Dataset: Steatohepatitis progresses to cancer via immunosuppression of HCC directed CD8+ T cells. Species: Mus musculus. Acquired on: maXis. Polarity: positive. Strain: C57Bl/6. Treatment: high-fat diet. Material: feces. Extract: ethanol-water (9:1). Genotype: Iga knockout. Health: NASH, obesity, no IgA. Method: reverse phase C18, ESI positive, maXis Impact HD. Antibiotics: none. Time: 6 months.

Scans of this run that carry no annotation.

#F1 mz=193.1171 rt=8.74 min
82.9783:29; 107.0507:26; 107.9578:29; 121.0979:20; 125.9679:20; 128.9612:24; 131.0009:26; 141.0264:21; 149.0092:50; 149.9614:30; 150.9482:30; 151.9246:16; 151.9514:37; 153.9466:16; 168.9424:20; 169.9591:100; 170.9597:27; 187.9573:21; 193.1141:29

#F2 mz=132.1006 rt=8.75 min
86.0942:41; 97.0075:11; 113.9641:7; 121.9649:94; 123.9635:7; 132.1009:100

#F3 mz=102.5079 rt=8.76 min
79.0162:50; 82.9956:5; 86.9882:6; 87.0401:7; 88.0214:100; 89.0244:6; 90.9995:4; 91.0219:2; 91.0603:8; 97.0295:7; 99.0249:5; 100.0329:7

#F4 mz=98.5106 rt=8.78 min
77.9957:39; 86.0055:39; 86.9652:16; 87.0009:100; 96.0106:45

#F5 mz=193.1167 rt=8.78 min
81.0685:34; 95.0834:25; 102.9451:15; 107.9565:28; 128.0158:26; 130.9966:44; 135.0449:100; 141.1224:26; 149.0103:17; 151.9521:18; 155.9743:31; 164.9827:69; 166.9609:18; 168.9413:25; 169.9601:42

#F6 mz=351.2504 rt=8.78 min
85.1012:11; 112.0227:10; 112.1171:12; 121.1028:9; 127.0343:10; 147.1142:10; 151.1113:10; 163.1489:17; 184.0749:35; 187.0706:10; 191.0631:10; 231.1371:15; 240.9136:9; 251.1870:12; 254.0387:15; 263.2278:10; 264.2759:11; 281.0921:11; 302.7097:10; 312.1981:18; 320.2701:10; 331.6776:10; 333.7427:13; 340.7576:11; 348.7411:22; 349.2082:19; 349.2448:9; 351.2513:100

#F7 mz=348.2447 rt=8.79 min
83.0826:6; 85.0640:6; 85.0963:4; 97.1020:5; 105.0659:4; 112.0276:17; 112.9919:5; 121.0334:12; 121.0941:8; 130.9976:4; 133.1028:5; 149.0111:6; 180.0933:5; 181.1147:4; 215.1051:4; 223.0492:11; 230.1344:15; 238.0294:4; 252.1235:5; 254.2872:4; 311.1930:24; 311.2607:7; 313.3744:5; 325.6794:4; 329.2563:5; 344.7954:4; 346.2690:5; 348.2426:100

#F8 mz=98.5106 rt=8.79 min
77.9939:13; 78.9821:14; 87.0018:100; 90.9486:11; 95.0121:13; 96.0087:97; 96.9944:15

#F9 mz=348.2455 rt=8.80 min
81.0677:11; 85.0878:10; 95.0854:24; 112.0230:25; 121.0256:16; 149.0194:18; 182.9962:11; 184.9458:12; 199.1673:10; 206.8896:12; 223.0478:11; 230.1134:14; 230.1436:38; 249.1122:11; 249.1477:13; 284.8673:10; 301.7643:13; 306.9030:10; 311.1929:21; 312.1905:14; 313.1101:10; 327.1908:11; 327.7578:16; 329.2728:12; 331.2545:20; 345.2471:11; 346.3396:35; 348.2427:100

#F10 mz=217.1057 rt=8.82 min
79.0505:52; 81.0670:77; 84.0872:41; 90.9715:27; 95.0863:75; 113.9620:52; 119.0838:59; 123.1148:100; 124.9572:79; 135.1154:66; 135.9279:41; 136.9593:66; 139.1068:50; 141.1255:48; 144.9642:59; 151.0168:32; 159.0860:64; 162.0262:43; 163.1491:64; 169.1589:43; 172.9810:70; 174.9545:48; 186.0998:68; 194.1347:59; 205.7887:25; 206.1113:59

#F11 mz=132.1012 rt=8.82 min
86.0017:9; 86.0940:46; 94.0013:3; 100.0229:7; 103.9530:4; 106.0267:13; 107.0207:9; 108.9103:7; 113.9659:4; 121.9653:83; 122.9679:10; 123.9657:6; 125.9552:4; 126.9257:6; 132.1006:100

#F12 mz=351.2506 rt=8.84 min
81.0655:1; 89.0579:1; 109.1042:1; 112.9880:2; 114.0213:1; 130.9999:1; 183.0096:1; 183.1285:1; 184.0722:3; 191.1774:1; 215.1308:2; 221.1399:3; 264.2641:1; 299.1994:2; 311.1909:2; 312.2289:1; 314.3597:1; 329.2065:4; 331.1690:2; 332.2220:2; 333.2336:4; 333.7402:2; 336.1267:1; 343.1995:2; 348.7421:5; 349.2484:14; 349.7480:5; 351.2522:100

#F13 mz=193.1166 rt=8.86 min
83.0820:29; 84.0974:35; 95.0861:23; 97.0990:23; 112.9900:24; 123.9613:13; 130.9995:28; 135.0422:87; 146.9734:18; 149.0063:24; 151.9448:36; 152.9648:31; 155.0128:21; 163.1094:13; 164.9828:100; 165.0443:20; 167.0237:20; 168.9431:20; 169.9599:15; 174.1120:19; 175.0935:16; 175.9750:22; 193.1158:94

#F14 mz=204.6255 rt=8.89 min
81.0663:13; 83.0836:6; 93.0671:5; 95.0875:3; 97.0986:4; 98.9734:5; 107.0807:3; 112.9911:3; 121.0985:5; 123.1119:4; 125.0964:5; 131.0000:45; 131.0372:4; 135.1136:3; 136.1212:3; 137.1279:7; 148.8119:3; 149.0110:67; 149.1316:3; 150.0116:7; 151.0162:5; 164.9702:4; 167.0205:9; 184.1127:11; 185.1114:3; 193.1160:100; 194.2507:3; 202.1174:16

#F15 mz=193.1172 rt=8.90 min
82.9310:9; 86.9708:6; 97.0972:7; 107.9567:11; 109.9546:7; 112.9906:4; 121.0988:8; 123.0420:8; 130.9983:24; 132.9761:6; 135.0485:9; 137.1284:11; 146.1654:10; 149.0122:36; 151.9508:11; 153.1224:6; 153.9470:7; 159.0303:8; 164.9844:15; 165.9857:14; 169.9611:20; 170.9399:6; 172.0225:5; 184.0305:8; 193.1154:100

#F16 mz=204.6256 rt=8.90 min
79.0515:2; 84.0872:2; 86.9729:3; 87.0419:2; 95.0847:3; 97.1014:5; 107.0794:4; 109.1005:3; 121.0994:6; 127.1086:3; 130.8920:2; 131.0004:22; 135.1164:5; 149.0114:27; 150.0202:2; 161.0999:2; 167.0220:19; 179.0004:2; 184.1135:8; 184.1567:3; 184.1793:3; 186.9478:3; 189.9586:3; 193.1159:100; 194.1137:3; 202.1212:13

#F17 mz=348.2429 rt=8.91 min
81.0664:4; 95.0784:2; 112.0272:7; 121.0995:6; 131.0014:10; 134.9997:2; 135.1153:4; 149.0152:5; 167.0220:3; 219.2088:4; 223.0494:9; 230.1346:9; 237.2233:8; 238.2256:2; 239.1459:2; 273.1076:2; 293.1689:4; 293.1883:5; 311.1896:29; 311.2577:3; 312.1891:4; 312.2706:2; 329.1994:20; 329.2746:4; 330.1978:2; 330.2713:2; 346.2554:2; 348.2431:100

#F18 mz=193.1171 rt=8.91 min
81.0687:23; 93.0665:17; 102.9476:21; 107.9577:14; 108.9571:18; 109.1021:13; 117.9890:12; 121.1010:18; 122.0971:14; 123.1185:15; 131.0021:18; 132.9268:14; 132.9899:14; 134.9721:29; 135.0420:21; 149.0122:100; 149.1303:15; 149.9590:16; 151.1462:25; 153.9528:13; 164.9874:39; 167.0221:40; 169.9589:34; 170.9615:23; 171.9546:8; 183.1590:19; 188.9880:16; 193.1160:58

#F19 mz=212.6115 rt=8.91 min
83.0816:9; 96.0881:7; 109.0977:6; 111.1152:15; 113.0935:6; 116.9426:6; 121.0925:8; 130.0855:9; 139.1112:9; 139.1498:11; 145.0378:8; 146.9714:8; 153.0175:8; 156.9960:8; 162.9700:7; 162.9888:6; 164.9833:100; 165.9908:13; 166.9858:13; 167.0165:7; 174.9769:9; 180.1352:7; 182.9926:7; 188.0026:20; 195.1258:10; 196.1396:7; 200.0346:9; 208.0128:7

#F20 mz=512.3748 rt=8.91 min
112.0253:4; 131.0023:3; 223.0468:3; 230.1349:12; 293.1820:5; 311.1895:20; 311.2609:4; 312.1969:6; 329.2012:10; 348.2430:100; 348.7451:41; 349.2472:8; 349.7486:3; 367.2171:3; 510.3906:3; 512.3761:20

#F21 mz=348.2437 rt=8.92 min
81.1129:1; 97.0986:2; 112.0281:3; 112.9880:2; 131.0025:4; 149.0121:5; 167.0222:3; 184.1237:1; 191.0228:1; 211.1127:1; 220.2184:1; 223.0490:5; 230.1370:8; 237.2232:7; 241.0841:1; 255.2433:1; 277.0469:1; 293.1823:9; 311.1910:16; 311.2603:6; 312.1976:1; 312.2641:1; 315.1458:1; 329.2013:23; 329.2671:7; 330.2026:3; 330.2733:4; 348.2446:100

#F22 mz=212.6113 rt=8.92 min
99.0796:8; 107.0830:6; 111.1164:9; 113.0927:7; 116.9609:6; 127.9768:7; 129.9708:8; 131.9288:15; 134.9758:5; 136.1181:6; 142.9958:4; 146.9624:5; 146.9734:7; 149.1181:6; 151.0010:5; 152.0481:9; 162.9885:9; 164.9849:100; 167.0222:6; 170.1652:5; 174.9830:5; 184.1641:5; 188.0029:37; 190.0038:5; 190.9657:6; 195.1232:5; 197.9904:5; 201.1028:8

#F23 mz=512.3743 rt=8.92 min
131.0022:7; 193.1195:2; 223.0472:6; 230.1354:13; 293.1792:7; 311.1906:22; 311.2641:2; 312.1936:4; 329.1967:8; 330.1997:2; 348.2431:100; 348.7468:34; 349.2443:8; 349.7414:2; 350.2417:3; 367.2142:6; 385.2281:4; 510.3940:4; 512.3749:19

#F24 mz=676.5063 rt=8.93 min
230.1339:2; 311.1898:5; 348.2433:22; 348.7448:10; 349.2476:3; 351.2514:100; 352.2541:15; 512.3738:17; 512.8769:12; 513.3758:3

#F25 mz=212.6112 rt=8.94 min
84.9639:11; 95.0827:16; 97.0989:11; 102.9259:8; 111.1153:11; 115.9675:8; 120.9572:8; 128.9624:7; 131.9305:12; 131.9663:10; 137.1364:9; 145.9754:10; 162.9855:8; 163.9904:7; 164.9834:100; 165.0374:7; 167.9816:8; 169.0278:7; 172.9730:10; 174.9894:17; 184.0122:8; 187.0018:9; 187.9995:27; 188.9982:8; 191.9837:10; 195.1442:10; 208.0127:10; 210.1089:10

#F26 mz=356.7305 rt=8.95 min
83.0818:8; 95.0881:13; 109.0988:8; 110.0727:11; 121.0981:12; 123.1162:21; 135.1081:14; 149.0099:11; 149.0292:14; 166.0368:9; 177.1630:10; 219.2050:11; 230.1418:12; 233.0689:8; 237.2196:41; 245.1260:14; 255.2379:13; 291.0223:8; 295.0957:10; 296.3307:9; 305.1181:13; 309.1523:28; 311.1427:8; 311.2642:37; 325.1545:12; 327.1621:100; 328.2053:11; 335.2451:9

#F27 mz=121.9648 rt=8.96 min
80.9356:7; 82.0236:7; 97.0265:12; 102.9333:7; 113.9690:8; 121.9642:100

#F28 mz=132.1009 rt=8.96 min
84.9574:6; 86.0951:72; 90.9430:5; 108.9112:3; 111.9649:6; 113.9606:17; 114.9647:7; 121.9643:94; 123.9614:5; 132.1006:100

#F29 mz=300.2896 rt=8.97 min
83.0809:8; 85.0970:5; 95.0812:12; 113.1343:9; 117.9982:7; 119.0136:8; 147.1084:6; 165.1276:6; 169.0182:5; 179.1420:6; 183.0675:7; 195.0290:4; 201.1732:3; 207.0547:5; 210.0676:8; 211.1484:8; 213.0186:3; 214.8994:8; 234.9420:5; 254.1487:6; 263.2347:8; 267.9776:6; 283.2834:6; 284.1807:6; 300.2924:100

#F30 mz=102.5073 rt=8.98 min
78.9670:9; 79.0158:77; 81.9931:16; 88.0218:100; 95.0024:11; 96.8652:7; 97.0270:40; 97.0967:5

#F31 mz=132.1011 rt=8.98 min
86.0942:36; 87.0982:4; 90.0543:3; 103.9444:3; 104.0053:8; 107.9670:3; 113.9630:12; 115.9665:3; 121.9645:100; 123.9626:12; 132.1018:52

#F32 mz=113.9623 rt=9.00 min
90.9984:79; 91.9973:66; 95.0163:15; 99.0217:14; 108.0089:17; 108.9558:27; 113.9631:100

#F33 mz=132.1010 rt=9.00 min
86.0942:62; 90.9011:6; 93.0184:3; 98.9748:5; 100.0108:4; 107.0216:8; 113.9467:10; 113.9607:19; 114.9643:7; 121.0301:8; 121.9647:85; 123.9460:8; 123.9631:20; 132.1010:100

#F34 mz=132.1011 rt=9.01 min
86.0945:50; 89.9595:3; 110.0173:5; 112.0146:5; 121.9642:100; 122.9661:4; 123.9665:4; 132.1002:57

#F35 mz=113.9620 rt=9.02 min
80.9307:6; 90.9443:23; 91.0006:17; 91.9958:3; 96.0054:9; 100.0017:8; 100.9383:7; 102.0084:9; 104.0055:10; 111.0126:10; 113.9635:100

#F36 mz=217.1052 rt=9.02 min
81.0674:23; 107.0817:6; 112.9866:11; 130.9989:27; 132.9656:9; 133.9261:13; 134.0701:8; 135.9272:10; 144.9549:9; 149.0154:15; 151.9370:31; 156.8920:8; 163.0893:12; 164.0801:10; 167.0175:15; 168.0840:8; 169.9464:7; 174.9554:20; 175.9756:10; 176.9500:8; 176.9698:8; 187.0846:9; 189.0680:7; 191.9951:6; 195.0183:8; 205.1137:13; 206.1223:33; 217.1054:100

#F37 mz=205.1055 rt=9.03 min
81.0656:9; 95.0844:21; 104.9590:8; 105.0642:8; 109.0956:10; 131.0010:8; 133.9790:9; 134.9747:10; 135.1145:7; 137.1247:9; 142.9797:8; 149.0111:15; 153.0235:13; 159.0164:11; 160.0936:7; 162.9412:9; 163.9677:20; 164.9824:100; 165.9819:21; 166.0787:8; 177.1521:10; 181.9674:11; 182.9979:8; 188.9774:8; 189.1263:9; 193.1183:34; 199.0016:6; 202.1001:8

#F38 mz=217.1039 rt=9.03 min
81.0672:40; 95.0832:10; 109.0999:9; 112.9845:10; 121.0992:12; 123.1144:8; 130.9989:35; 133.9248:8; 147.1096:8; 149.0105:20; 151.0830:12; 151.9323:8; 167.0231:32; 174.9299:10; 177.0061:10; 179.1788:8; 188.1052:8; 192.9662:8; 194.9623:11; 197.0377:12; 197.1142:43; 206.0000:10; 206.1245:51; 206.7724:6; 207.0458:7; 207.1947:15; 214.0161:10; 217.1063:100

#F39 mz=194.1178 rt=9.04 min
109.9489:7; 135.0431:32; 136.0486:9; 151.9252:5; 151.9583:8; 152.0925:7; 152.9574:7; 153.9467:5; 154.9730:13; 169.9601:25; 170.9658:11; 171.9572:8; 171.9880:7; 175.0918:8; 176.0732:6; 176.1199:7; 189.9478:6; 194.1197:100

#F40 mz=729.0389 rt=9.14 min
131.0011:3; 149.0112:2; 184.0736:2; 197.1218:2; 206.1242:2; 243.1448:6; 319.1980:3; 337.2059:6; 374.2589:42; 374.7621:17; 375.2643:6; 377.2673:100; 378.2698:19; 548.4049:3; 548.9063:3; 551.3988:23; 551.8996:15; 552.4009:6

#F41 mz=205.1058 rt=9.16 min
79.0512:7; 81.0660:23; 83.0831:9; 85.0986:9; 90.9444:9; 93.0712:7; 95.0830:7; 102.9447:8; 109.0986:9; 116.9622:7; 117.0681:9; 131.9619:8; 133.0981:8; 134.9763:9; 135.1162:11; 136.1217:9; 146.9748:13; 147.1134:12; 151.1521:10; 153.1306:11; 154.9985:7; 162.0606:13; 164.9832:100; 165.9857:19; 167.9823:7; 187.9992:12; 191.0424:9; 197.1186:21

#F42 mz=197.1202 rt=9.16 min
79.0524:6; 81.0674:5; 83.0814:5; 85.0998:10; 93.0647:9; 95.0819:18; 99.0799:9; 100.9922:4; 107.0828:8; 111.0799:6; 112.9882:9; 119.0871:12; 121.0979:5; 127.0718:7; 130.9996:63; 133.1021:8; 135.1150:8; 149.0108:100; 150.0137:5; 151.1144:4; 151.1463:6; 154.1337:7; 155.9718:5; 167.0226:46; 167.1427:12; 179.0858:5; 185.0384:6; 197.1186:89

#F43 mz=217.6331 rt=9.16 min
79.0533:3; 83.0815:3; 95.0858:5; 98.9723:3; 100.9894:5; 107.0815:5; 109.0941:3; 111.1147:3; 112.9907:3; 121.0978:4; 130.9988:39; 135.1160:5; 148.1208:3; 149.0130:29; 155.0137:3; 155.1062:3; 157.0426:3; 159.0755:4; 167.0223:22; 179.1410:3; 193.1606:4; 197.0732:3; 197.1208:100; 198.1216:3; 206.1243:92; 207.0524:3; 208.1205:3; 215.1213:4

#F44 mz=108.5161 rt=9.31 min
80.9374:73; 86.0061:40; 87.0027:100; 91.0619:70; 98.9460:28

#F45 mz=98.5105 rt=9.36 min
77.9970:17; 87.0017:100; 90.9388:25; 96.0089:16; 96.1045:9; 97.0085:21

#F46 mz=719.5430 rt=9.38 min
171.1175:3; 184.0724:20; 319.1935:2; 322.2303:3; 337.2812:3; 349.9227:3; 365.2674:19; 366.2666:4; 368.2563:5; 371.2558:2; 371.7679:3; 377.2678:100; 378.2702:17; 379.2735:9; 459.2766:2; 505.3376:3; 539.4093:4; 539.8945:3; 542.9069:3; 543.3923:3; 545.3976:3; 545.9099:2; 546.3894:3; 548.9120:2; 575.4896:4; 716.5228:5; 717.4034:4; 717.4374:3

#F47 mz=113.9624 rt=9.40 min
90.9440:21; 91.0003:56; 91.9960:18; 100.0043:56; 100.9389:17; 102.0056:7; 102.9267:18; 103.0094:39; 109.0094:23; 113.9630:100

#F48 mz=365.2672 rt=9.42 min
79.0512:11; 131.0022:20; 149.0137:11; 204.0833:10; 207.0279:9; 223.1673:10; 228.1032:9; 235.9628:9; 248.1169:7; 250.1141:8; 299.0720:11; 299.1306:10; 302.1036:7; 317.1732:7; 319.1577:7; 320.1927:9; 323.2097:13; 325.2094:8; 336.9594:9; 339.2145:10; 341.1771:8; 344.2094:10; 346.2189:19; 363.1352:11; 363.2207:11; 363.2605:21; 363.3014:9; 365.2623:100

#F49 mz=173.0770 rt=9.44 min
90.9011:6; 130.0603:12; 131.9323:46; 131.9722:11; 132.0015:9; 149.9387:8; 150.0160:15; 150.1163:8; 150.1621:5; 151.9357:11; 153.9985:14; 155.0373:12; 155.9834:8; 173.0799:100

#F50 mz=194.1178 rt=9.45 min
85.0969:4; 92.9641:4; 103.0043:6; 107.9591:21; 109.9487:4; 116.9581:4; 134.0978:5; 135.0429:26; 149.0054:7; 151.9482:16; 152.9459:5; 154.9634:5; 161.0479:4; 169.9536:8; 170.9431:5; 171.9590:4; 177.1051:4; 194.1194:100

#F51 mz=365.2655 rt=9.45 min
111.0205:6; 163.1130:7; 167.0148:5; 175.1456:9; 176.9844:7; 177.1698:9; 190.9531:5; 215.1810:8; 234.9341:9; 237.1414:11; 237.2184:5; 239.7608:10; 257.0907:5; 273.0557:5; 276.0695:8; 278.1628:4; 285.0403:7; 297.1167:6; 320.1879:6; 325.2169:6; 331.2045:5; 337.2073:7; 337.3444:12; 340.2113:7; 349.3072:8; 363.1325:12; 363.2632:16; 365.2676:100
